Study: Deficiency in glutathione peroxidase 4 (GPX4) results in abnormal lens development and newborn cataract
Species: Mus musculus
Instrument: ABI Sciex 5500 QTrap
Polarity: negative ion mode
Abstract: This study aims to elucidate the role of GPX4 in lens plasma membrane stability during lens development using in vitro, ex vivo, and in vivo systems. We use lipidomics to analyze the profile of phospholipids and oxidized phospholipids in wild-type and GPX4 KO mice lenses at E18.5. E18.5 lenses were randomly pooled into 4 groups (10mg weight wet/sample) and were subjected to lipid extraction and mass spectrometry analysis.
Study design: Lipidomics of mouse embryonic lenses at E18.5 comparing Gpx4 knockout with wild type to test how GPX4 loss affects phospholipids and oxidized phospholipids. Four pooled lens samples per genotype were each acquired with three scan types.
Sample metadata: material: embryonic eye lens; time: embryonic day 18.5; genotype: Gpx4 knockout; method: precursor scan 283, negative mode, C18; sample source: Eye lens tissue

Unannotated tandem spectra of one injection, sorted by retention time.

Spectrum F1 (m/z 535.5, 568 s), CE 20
peak_mz|Abund
115.2|1
197.2|1
225.1|2
283.3|12
312.3|35
313.3|100
367.3|2
411.2|2
535.5|2
535.9|1

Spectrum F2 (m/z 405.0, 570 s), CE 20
peak_mz|Abund
172.1|26
186.1|29
231.0|8
241.0|19
261.0|29
281.0|16
283.0|9
301.1|12
305.0|16
317.0|24
321.0|14
325.0|23
336.9|13
341.0|11
344.9|58
357.0|8
359.0|27
360.9|8
365.0|31
385.0|41
404.9|100
405.2|50

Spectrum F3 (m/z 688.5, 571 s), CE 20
peak_mz|Abund
300.9|17
382.9|14
391.0|13
417.0|25
456.9|13
464.9|22
473.2|52
473.9|21
474.9|16
485.0|16
485.6|23
487.7|23
522.9|15
524.9|24
542.8|13
589.0|22
608.9|37
628.9|26
649.0|25
668.9|14
688.5|28
688.9|100

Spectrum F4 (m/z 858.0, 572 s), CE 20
peak_mz|Abund
365.1|11
368.9|10
391.1|13
392.1|25
421.0|6
438.9|11
454.0|8
491.0|8
498.9|8
556.0|6
581.9|8
591.9|11
594.0|8
607.9|10
620.1|13
713.8|9
731.9|6
737.9|6
757.9|18
837.8|8
857.9|21
858.4|100

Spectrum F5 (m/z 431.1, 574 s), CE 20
peak_mz|Abund
263.0|7
267.0|11
287.0|7
299.0|7
303.0|12
305.0|17
307.0|42
309.0|12
311.0|8
323.0|9
326.9|12
331.0|22
343.0|10
347.0|9
349.0|8
351.0|23
371.0|22
391.0|36
410.9|41
412.8|13
430.9|100
431.3|9

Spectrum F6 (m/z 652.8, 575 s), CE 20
peak_mz|Abund
301.0|28
309.1|26
361.0|23
369.0|32
375.1|41
409.0|39
418.9|26
420.9|36
428.9|26
444.9|22
447.0|34
448.9|26
488.9|42
493.0|25
526.9|25
528.9|38
553.0|36
572.9|46
592.9|39
612.9|32
633.0|24
652.9|100

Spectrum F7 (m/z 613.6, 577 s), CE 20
peak_mz|Abund
255.2|18
301.2|15
311.3|25
317.0|41
326.1|24
339.0|18
352.1|16
357.0|16
390.0|22
403.9|21
410.0|21
429.9|34
493.9|17
513.9|22
530.0|14
533.9|14
554.1|21
567.4|29
573.9|37
593.9|39
613.3|55
613.9|100

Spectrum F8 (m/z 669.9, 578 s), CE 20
peak_mz|Abund
304.9|22
330.1|23
333.0|33
353.0|29
358.2|31
385.0|27
422.0|24
433.9|22
436.0|28
439.9|37
447.1|24
469.9|29
477.9|23
483.9|23
502.0|26
525.9|34
529.9|53
569.9|22
609.9|52
649.9|69
669.9|100
670.1|29

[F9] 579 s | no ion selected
peak_mz|Abund
421.4|60
455.4|50
488.4|100
523.2|40
719.5|40

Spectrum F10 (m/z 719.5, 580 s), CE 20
peak_mz|Abund
227.3|24
255.3|29
357.0|11
364.0|9
389.2|20
409.3|13
415.0|29
456.0|14
463.9|12
470.9|13
487.1|13
523.3|16
552.9|24
554.9|12
573.9|13
609.7|11
618.9|16
640.0|34
659.9|17
679.8|17
699.9|50
719.4|100

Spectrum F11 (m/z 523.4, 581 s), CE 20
peak_mz|Abund
237.1|25
299.1|38
315.1|31
339.0|38
355.0|31
357.0|42
359.0|43
362.9|29
372.9|37
374.9|46
378.9|100
383.0|26
398.9|29
402.9|31
422.9|64
442.9|67
443.9|36
462.9|63
477.3|34
482.9|59
502.9|49
523.4|52

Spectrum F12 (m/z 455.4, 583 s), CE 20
peak_mz|Abund
290.9|27
299.0|22
307.0|25
309.1|24
311.0|62
317.0|18
327.0|48
329.0|25
331.0|100
335.0|34
341.1|23
347.0|33
351.0|25
355.0|43
371.0|26
374.9|81
395.0|78
396.1|19
409.3|39
414.9|80
434.9|59
455.3|20

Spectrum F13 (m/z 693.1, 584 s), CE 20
peak_mz|Abund
299.1|22
341.1|37
347.1|34
354.9|32
365.0|23
366.9|59
369.0|29
408.9|32
448.9|37
463.0|28
469.0|37
486.9|38
488.9|49
500.9|22
508.9|35
512.9|46
528.9|59
592.9|28
593.0|35
632.9|28
652.9|32
692.9|100

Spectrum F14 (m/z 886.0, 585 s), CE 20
peak_mz|Abund
223.1|4
283.2|2
298.1|2
303.3|24
304.2|14
315.2|2
316.0|2
377.1|2
419.2|36
420.2|22
420.9|2
421.9|3
439.3|2
523.9|3
581.2|10
582.2|16
582.8|8
600.2|8
601.2|2
637.9|3
660.1|2
886.4|100

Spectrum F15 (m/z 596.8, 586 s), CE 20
peak_mz|Abund
299.1|20
325.0|15
345.0|15
353.0|20
365.0|18
373.0|16
393.0|40
401.1|15
412.9|46
429.0|22
432.9|29
436.9|15
452.9|21
472.9|26
496.9|18
516.9|24
536.9|40
551.2|22
556.9|37
576.9|30
596.9|100
597.2|24

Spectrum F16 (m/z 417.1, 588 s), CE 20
peak_mz|Abund
229.0|7
249.1|7
273.0|8
293.0|5
301.0|7
303.0|5
309.0|7
313.0|17
315.0|7
317.0|15
328.9|11
331.0|6
333.0|15
337.0|24
348.9|4
353.0|4
356.9|33
357.4|6
377.0|35
396.9|38
399.0|6
416.9|100

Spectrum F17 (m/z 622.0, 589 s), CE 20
peak_mz|Abund
305.0|29
321.0|13
324.9|31
363.0|15
398.0|15
405.8|15
407.0|16
417.9|26
437.9|34
442.0|24
455.0|17
455.9|15
457.9|57
461.9|17
481.9|16
502.0|26
541.9|37
561.9|33
582.0|14
601.9|41
621.9|100
622.2|49

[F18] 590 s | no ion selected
peak_mz|Abund
415.3|17
426.0|44
540.7|33
627.0|100
641.0|22
730.4|39
736.3|17
886.1|44

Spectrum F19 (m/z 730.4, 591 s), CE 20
peak_mz|Abund
312.2|81
351.0|40
353.0|87
371.0|47
390.9|44
412.9|47
433.0|43
466.9|51
477.0|51
502.9|70
505.0|40
522.9|55
546.9|100
557.9|56
567.0|64
587.0|42
629.9|48
630.9|40
649.9|41
670.9|67
690.9|67
710.9|96

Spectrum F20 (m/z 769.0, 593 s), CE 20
peak_mz|Abund
113.0|66
113.3|41
312.3|59
313.3|71
363.0|46
392.9|52
416.9|34
456.9|39
485.0|67
488.9|34
516.9|44
524.9|65
560.9|51
580.9|51
583.0|65
604.9|61
642.9|53
668.9|65
688.9|41
708.9|42
748.9|36
768.9|100

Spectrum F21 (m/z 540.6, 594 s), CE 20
peak_mz|Abund
299.0|13
303.0|13
317.0|18
329.0|24
337.0|14
355.0|20
357.0|24
373.0|17
377.0|24
382.9|13
397.0|22
412.9|14
416.9|33
420.9|18
432.9|16
440.9|15
456.9|13
460.9|28
480.9|32
500.9|18
520.9|36
541.0|100

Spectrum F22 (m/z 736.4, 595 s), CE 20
peak_mz|Abund
282.3|78
333.0|48
343.0|56
345.2|56
379.0|48
418.9|66
432.9|80
456.9|48
488.9|100
512.9|76
531.9|44
532.9|48
543.0|88
552.9|74
558.9|46
576.9|52
610.9|56
616.9|88
636.9|50
677.0|84
716.9|46
736.4|54

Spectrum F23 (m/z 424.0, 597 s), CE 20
peak_mz|Abund
147.1|16
166.1|5
167.1|6
169.0|6
172.1|8
280.0|8
284.0|6
300.0|20
316.0|10
318.0|10
320.0|10
324.0|13
340.0|6
343.9|12
346.0|6
353.0|6
356.0|6
363.9|18
384.0|28
403.9|16
424.0|100
424.3|31

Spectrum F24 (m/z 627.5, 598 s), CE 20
peak_mz|Abund
305.9|95
330.0|47
334.0|55
338.9|61
355.0|53
358.0|42
378.9|79
400.9|47
408.0|66
422.9|47
423.9|45
448.0|79
462.9|47
473.9|66
521.9|92
527.9|68
547.0|87
563.8|68
566.9|58
567.9|79
606.9|63
627.3|100

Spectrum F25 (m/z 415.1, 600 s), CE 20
peak_mz|Abund
143.3|6
251.0|14
258.9|4
271.0|14
291.0|10
303.0|5
307.1|11
309.0|7
311.0|19
315.0|19
327.0|14
329.0|8
331.0|13
335.0|33
348.9|4
351.0|4
355.0|36
367.0|5
374.9|33
395.0|41
396.9|10
414.9|100

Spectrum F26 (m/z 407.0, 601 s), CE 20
peak_mz|Abund
183.1|7
239.0|5
274.9|6
283.0|11
292.9|13
297.1|5
301.0|7
303.0|18
307.0|18
319.0|8
319.3|6
323.0|9
327.0|22
339.1|8
342.9|11
347.0|21
366.9|33
367.2|10
386.9|28
387.3|8
406.9|100
407.3|21

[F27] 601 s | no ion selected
peak_mz|Abund
450.8|100
700.4|33

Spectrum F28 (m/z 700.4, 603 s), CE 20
peak_mz|Abund
139.0|6
312.3|100
477.0|1
536.0|1
601.0|1

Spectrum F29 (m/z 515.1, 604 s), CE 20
peak_mz|Abund
301.0|22
311.0|28
323.0|26
331.0|63
349.0|36
351.0|70
355.0|38
367.0|39
369.0|29
371.0|77
375.0|23
387.0|47
391.0|30
394.9|51
414.9|42
418.9|32
430.9|22
435.0|64
454.9|42
474.9|73
494.9|43
514.9|100

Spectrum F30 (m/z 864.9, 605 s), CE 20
peak_mz|Abund
309.0|49
357.0|27
365.0|34
366.9|39
413.0|100
498.9|42
521.0|25
546.8|38
552.9|29
580.9|38
596.9|25
598.9|33
600.9|80
610.9|30
620.8|57
660.8|29
661.1|30
705.0|35
764.9|27
804.8|38
824.9|28
864.9|59

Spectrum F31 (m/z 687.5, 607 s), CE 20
peak_mz|Abund
305.0|52
313.0|82
344.9|64
348.9|82
350.9|64
387.0|85
415.9|100
425.9|42
429.9|42
431.0|58
456.0|42
464.9|45
485.7|61
504.0|45
515.9|64
567.0|67
586.8|52
604.0|67
628.0|42
667.9|52
687.2|48
687.9|94

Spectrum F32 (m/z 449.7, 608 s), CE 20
peak_mz|Abund
172.1|11
193.0|100
193.3|6
213.0|10
275.0|7
302.0|9
306.0|21
324.0|16
325.1|8
326.0|22
330.0|8
331.0|9
346.0|8
349.9|36
362.0|19
369.9|25
382.0|11
390.0|32
402.0|10
409.9|28
429.9|26
449.9|89

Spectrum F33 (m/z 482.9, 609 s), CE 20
peak_mz|Abund
299.0|15
317.0|9
318.9|43
335.0|12
339.0|35
357.0|13
358.9|12
363.0|12
375.0|11
376.9|11
379.0|13
382.9|22
396.9|15
399.1|26
402.9|13
418.9|13
422.9|28
437.3|8
442.9|44
462.9|50
465.0|9
483.0|100

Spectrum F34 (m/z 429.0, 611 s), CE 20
peak_mz|Abund
245.1|5
256.9|5
265.0|5
277.0|7
285.0|8
303.1|5
305.0|25
309.0|11
323.0|9
325.2|6
329.0|12
339.0|5
341.0|6
341.1|5
344.9|8
349.0|18
369.0|29
389.0|31
401.0|5
408.9|36
428.9|100
429.3|10

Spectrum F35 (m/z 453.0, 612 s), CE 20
peak_mz|Abund
241.1|9
279.1|9
307.0|18
309.0|22
321.1|6
325.1|8
329.1|22
333.0|6
335.0|8
344.9|10
349.0|15
352.9|10
364.9|7
365.1|7
373.0|17
387.0|6
392.9|38
407.2|43
412.9|34
432.9|38
433.6|6
452.9|100

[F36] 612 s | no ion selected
peak_mz|Abund
410.0|100
448.6|50
559.3|25
581.6|58
685.0|100
760.3|25

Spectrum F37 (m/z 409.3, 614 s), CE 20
peak_mz|Abund
221.1|2
229.1|2
239.1|2
265.0|4
285.0|2
301.0|4
302.9|3
305.0|23
309.0|12
319.0|2
321.0|3
325.0|5
329.0|13
341.0|7
343.0|2
345.0|3
349.0|14
349.3|7
363.0|4
369.0|19
388.9|23
409.2|100

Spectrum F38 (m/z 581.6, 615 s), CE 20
peak_mz|Abund
305.0|78
324.0|21
324.9|24
348.9|25
366.1|24
378.0|22
391.9|14
397.0|16
397.9|42
415.9|17
417.9|14
455.9|15
458.0|19
462.0|27
498.0|16
501.9|28
521.9|58
535.2|100
541.9|47
561.9|28
581.4|95
582.0|78

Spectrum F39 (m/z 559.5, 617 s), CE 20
peak_mz|Abund
310.0|21
323.5|27
327.1|23
330.0|22
335.0|30
357.0|34
368.0|27
369.0|24
369.9|26
375.0|21
387.9|21
394.9|29
416.0|29
419.9|21
472.9|23
499.9|42
518.9|35
519.9|66
525.3|31
539.9|44
559.3|92
559.9|100

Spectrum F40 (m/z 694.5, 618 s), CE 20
peak_mz|Abund
307.0|28
313.1|28
317.0|23
335.0|29
342.9|26
349.1|25
391.0|52
402.9|21
431.0|25
437.0|33
444.9|27
471.0|23
484.9|27
510.9|52
515.0|25
550.9|41
554.9|24
564.8|23
575.0|57
674.9|25
694.3|28
694.9|100

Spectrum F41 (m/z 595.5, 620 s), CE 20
peak_mz|Abund
283.3|43
299.0|29
311.3|35
313.2|45
329.0|30
351.1|33
367.0|37
391.0|34
392.0|30
408.9|26
410.9|39
428.9|58
431.9|40
434.9|30
449.9|28
535.9|26
549.5|26
561.3|35
576.0|37
577.8|36
595.4|100
595.9|94

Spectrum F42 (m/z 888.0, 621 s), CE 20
peak_mz|Abund
283.3|10
298.0|10
301.1|20
302.2|25
303.2|37
304.1|14
357.1|12
419.2|12
420.2|29
468.0|12
518.0|17
582.9|13
619.9|11
631.9|12
679.8|11
682.3|10
724.8|12
729.8|10
827.9|12
867.8|25
887.8|22
888.4|100

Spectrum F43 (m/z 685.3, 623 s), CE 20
peak_mz|Abund
313.3|34
347.0|27
349.0|26
397.0|31
401.0|25
415.0|28
433.0|37
437.0|26
441.0|22
456.9|23
461.0|26
481.0|53
501.0|52
520.9|46
524.9|29
541.0|27
564.9|44
605.0|33
624.9|45
644.9|40
664.9|74
685.4|100

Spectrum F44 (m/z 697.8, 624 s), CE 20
peak_mz|Abund
342.0|31
373.9|34
391.9|20
398.9|34
447.1|25
451.8|25
453.9|52
454.2|21
485.9|21
493.9|39
531.0|25
553.9|27
557.8|20
573.9|20
577.8|46
587.9|25
589.9|36
597.0|41
617.9|42
657.8|21
677.9|67
697.9|100

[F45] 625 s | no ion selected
peak_mz|Abund
405.8|78
420.7|33
433.5|44
502.2|44
681.5|22
736.2|100
761.0|89

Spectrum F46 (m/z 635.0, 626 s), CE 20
peak_mz|Abund
333.1|25
337.0|18
371.1|29
380.9|18
382.9|24
391.0|22
401.0|18
430.9|35
446.9|21
450.9|29
469.0|18
470.9|27
490.9|31
510.9|19
515.0|18
534.9|25
554.9|26
574.9|31
589.3|17
595.0|26
614.9|47
634.9|100

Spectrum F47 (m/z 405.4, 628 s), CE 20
peak_mz|Abund
172.2|50
186.1|23
202.0|9
233.0|11
275.0|22
301.0|25
317.0|41
318.1|13
322.0|11
326.0|18
341.0|12
345.0|37
346.0|12
359.0|17
362.0|10
365.0|19
366.0|17
386.0|26
387.2|39
387.8|9
389.2|14
405.2|100

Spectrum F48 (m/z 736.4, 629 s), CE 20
peak_mz|Abund
237.2|9
253.2|39
265.3|43
265.6|16
303.2|100
303.7|9
325.0|21
355.0|19
363.9|11
395.0|11
437.9|13
451.9|12
483.0|9
485.9|11
494.9|9
512.0|12
521.3|12
552.8|13
613.0|15
696.0|30
715.8|13
736.4|25

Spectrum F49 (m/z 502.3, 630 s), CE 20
peak_mz|Abund
181.1|30
245.0|40
291.1|50
311.1|47
317.0|47
326.9|50
329.0|33
331.0|100
337.9|50
354.0|70
357.0|63
359.0|67
378.9|90
398.0|53
401.9|30
402.9|33
412.9|70
431.4|70
462.9|43
482.0|43
482.9|50
502.1|70

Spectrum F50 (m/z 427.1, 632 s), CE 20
peak_mz|Abund
263.0|3
283.0|6
299.0|7
301.0|6
303.0|15
306.9|8
319.0|10
321.0|4
323.0|18
324.9|4
326.9|14
327.1|4
339.0|7
340.9|4
343.0|10
347.0|20
359.0|4
363.0|4
367.0|27
386.9|33
406.9|49
426.9|100

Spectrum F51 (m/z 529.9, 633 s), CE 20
peak_mz|Abund
302.0|18
326.0|22
330.0|15
354.0|14
366.0|15
370.0|10
377.2|10
382.0|13
386.0|34
390.0|15
401.9|14
403.9|22
405.9|19
410.0|18
426.0|10
429.9|26
449.9|15
466.2|10
469.9|25
490.0|29
510.0|49
529.9|100

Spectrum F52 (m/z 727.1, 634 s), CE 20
peak_mz|Abund
375.0|37
426.9|31
431.0|37
439.0|42
455.0|39
458.9|45
462.9|37
478.9|42
482.9|32
497.0|35
502.9|47
522.9|44
542.9|70
547.0|52
562.9|36
583.0|41
587.0|42
646.9|36
666.9|44
686.9|55
706.8|44
726.9|100

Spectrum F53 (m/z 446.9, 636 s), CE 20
peak_mz|Abund
263.0|8
283.0|15
297.1|8
301.0|14
303.0|33
317.0|9
319.0|15
321.0|8
323.0|30
327.0|9
339.0|10
341.0|15
343.0|26
347.0|20
359.0|14
361.0|7
367.0|21
386.9|31
401.0|11
406.9|30
426.9|31
446.9|100

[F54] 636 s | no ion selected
peak_mz|Abund
406.5|22
420.5|4
490.0|46
596.2|33
635.0|100
762.9|30

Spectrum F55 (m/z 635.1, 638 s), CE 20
peak_mz|Abund
301.0|26
363.5|24
367.0|36
369.0|38
371.0|30
407.0|27
410.9|23
426.9|33
430.9|37
451.0|33
471.0|36
494.9|46
508.9|21
510.9|36
514.9|65
534.9|58
554.9|24
574.9|63
594.9|47
614.9|50
634.9|100
635.2|28

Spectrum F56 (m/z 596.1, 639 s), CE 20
peak_mz|Abund
299.0|71
319.0|46
337.0|22
358.9|18
372.0|19
392.0|28
412.0|15
416.0|32
428.0|14
431.9|33
442.0|14
451.9|22
456.0|21
475.9|14
492.1|19
512.2|17
516.0|23
536.0|29
556.1|54
575.9|42
595.9|100
596.2|30

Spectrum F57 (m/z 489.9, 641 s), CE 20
peak_mz|Abund
172.1|7
283.1|9
298.1|7
302.0|9
306.0|6
308.0|10
326.0|16
330.0|7
342.0|10
344.1|9
346.0|11
366.0|20
368.1|9
370.0|9
390.0|21
410.0|23
429.9|33
442.0|5
450.0|21
469.9|29
471.9|5
490.0|100

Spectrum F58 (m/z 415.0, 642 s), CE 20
peak_mz|Abund
241.0|7
251.0|8
261.0|5
263.1|5
271.0|8
291.0|6
307.0|15
309.0|5
311.0|7
315.0|12
327.0|10
329.1|15
331.0|10
335.0|29
347.0|7
351.0|5
355.0|26
367.0|5
374.9|31
394.9|41
396.9|5
414.9|100

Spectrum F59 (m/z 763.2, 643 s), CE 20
peak_mz|Abund
303.2|23
323.1|26
345.0|33
365.1|22
403.0|31
409.0|100
413.0|28
454.9|28
475.0|37
507.9|24
519.0|43
519.2|31
538.9|31
562.9|27
575.0|29
576.8|29
578.9|32
623.0|30
642.9|28
682.8|28
742.8|34
762.9|75

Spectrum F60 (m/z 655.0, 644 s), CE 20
peak_mz|Abund
313.0|20
313.3|27
383.0|22
397.0|19
406.9|30
426.9|25
429.0|20
446.9|18
451.0|28
468.9|25
491.0|22
494.9|18
507.0|18
510.9|20
515.0|46
530.9|23
554.9|50
575.0|24
594.9|34
615.0|20
634.9|26
654.9|100

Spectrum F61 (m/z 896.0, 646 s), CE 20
peak_mz|Abund
195.2|13
328.0|20
353.0|18
367.0|15
431.9|15
467.9|19
506.9|25
541.9|14
557.0|15
568.0|19
572.9|15
600.0|15
611.9|14
663.0|20
663.9|22
669.9|25
709.9|15
795.8|20
835.8|15
856.0|19
875.9|100
895.9|27

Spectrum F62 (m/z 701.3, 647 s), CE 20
peak_mz|Abund
300.9|56
341.0|33
401.0|60
418.9|36
429.0|42
448.9|37
452.9|42
476.9|100
496.9|69
516.9|58
537.0|53
541.0|98
556.9|41
560.9|67
581.0|51
600.9|58
620.9|91
640.9|65
660.9|48
681.0|88
682.9|33
701.4|78

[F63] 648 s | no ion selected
peak_mz|Abund
405.2|53
464.3|14
655.2|44
665.9|100
679.9|42
861.7|8
